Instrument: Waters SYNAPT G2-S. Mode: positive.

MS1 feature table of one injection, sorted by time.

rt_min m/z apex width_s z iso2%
5.23 401.237 3.7e3 40 - -
5.23 533.314 3.2e3 52 - -
5.23 283.175 1.9e3 27 - -
5.23 357.211 1.6e3 24 - -
5.27 371.326 2.1e3 34 - -
5.28 177.113 4.2e3 10 - -
5.28 175.120 3.6e3 6 - -
5.33 268.263 4.4e3 33 - -
5.33 343.295 3.3e3 33 - -
5.35 133.086 5.9e3 36 - -
6.44 571.270 3.6e3 50 - -
6.51 733.136 7.1e3 15 - -
6.55 532.381 8.3e3 52 - -
6.56 268.263 2.7e3 88 - -
6.60 296.065 5.8e3 31 - -
6.63 615.297 8.0e3 7 - -
6.67 348.324 3.5e3 83 - -
6.70 488.355 4.7e3 86 - -
6.70 675.198 3.3e3 20 - -
6.70 576.407 3.0e3 46 - -
6.72 509.284 4.6e3 92 - -
6.72 365.156 4.1e3 141 - -
6.75 277.102 7.1e3 5 - -
6.81 240.268 3.3e3 77 - -
6.87 694.179 2.7e3 6 - -
6.90 118.086 6.1e3 8 - -
6.93 176.876 4.1e3 5 - -
6.99 283.174 1.9e3 8 - -
7.00 321.130 2.9e3 38 - -
7.02 444.329 2.6e3 87 - -
7.04 465.257 8.0e3 4 - -
7.04 497.233 2.5e3 43 - -
7.04 520.331 1.3e3 7 - -
7.05 553.310 3.5e3 67 - -
7.05 382.253 2.3e3 135 - -
7.09 305.156 2.6e3 210 - -
7.13 402.356 1.8e3 18 - -
7.13 510.288 1.6e3 11 - -
7.15 493.311 1.9e3 20 - -
7.17 476.303 1.6e3 10 - -
7.19 306.306 6.5e3 81 - -
7.19 615.295 1.8e3 16 - -
7.22 176.875 6.5e3 6 - -
7.22 176.962 5.6e3 6 - -
7.24 318.278 1.6e3 7 - -
7.25 133.086 6.6e3 4 - -
7.25 236.928 1.6e3 37 - -
7.27 150.113 6.9e3 56 - -
7.27 160.902 2.0e3 20 - -
7.29 541.258 2.0e3 70 - -
7.29 483.216 1.5e3 15 - -
7.32 217.105 2.2e3 78 - -
7.32 349.182 1.7e3 34 - -
7.36 733.138 2.3e3 10 - -
7.37 465.258 3.1e3 62 - -
7.37 182.987 1.3e3 6 - -
7.39 371.226 2.3e3 180 - -
7.41 320.292 1.4e3 13 - -
7.43 104.107 1.3e3 11 - -
7.45 121.040 7.9e3 7 - -
7.45 672.406 1.5e3 14 - -
7.47 251.175 4.2e3 83 - -
7.47 427.303 2.2e3 34 - -
7.51 693.175 7.7e3 4 - -
7.52 453.207 2.6e3 96 - -
7.52 585.284 1.7e3 43 - -
7.54 493.310 1.7e3 28 - -
7.56 327.199 4.4e3 4 - -
7.59 733.135 5.0e3 5 - -
7.59 283.174 2.1e3 55 - -
7.59 576.406 1.6e3 38 - -
7.59 564.354 1.2e3 9 - -
7.61 236.928 1.9e3 131 - -
7.61 228.090 1.2e3 10 - -
7.63 409.178 7.7e3 4 - -
7.63 156.042 4.1e3 10 - -
7.63 597.335 1.8e3 31 - -
7.63 520.330 1.4e3 15 - -
7.66 321.252 1.4e3 17 - -
7.68 432.278 1.3e3 13 - -
7.68 1135.370 1.2e3 9 - -
7.76 191.022 1.1e3 11 - -
7.76 180.904 1.1e3 10 - -
7.81 629.309 1.4e3 6 - -
7.81 231.251 1.3e3 9 - -
7.83 606.364 1.3e3 8 - -
7.83 399.251 1.1e3 8 - -
7.84 182.987 1.4e3 17 - -
7.86 753.242 1.7e3 8 - -
7.86 650.390 1.4e3 8 - -
7.88 280.096 2.2e3 75 - -
7.90 121.041 3.8e3 12 - -
7.90 130.159 2.2e3 27 - -
7.90 415.251 1.2e3 9 - -
7.91 156.962 4.4e3 6 - -
7.91 324.251 1.5e3 14 - -
7.91 178.123 1.3e3 16 - -
7.98 149.024 3.5e3 9 - -
7.98 321.253 1.5e3 11 - -
7.98 269.186 1.5e3 39 - -
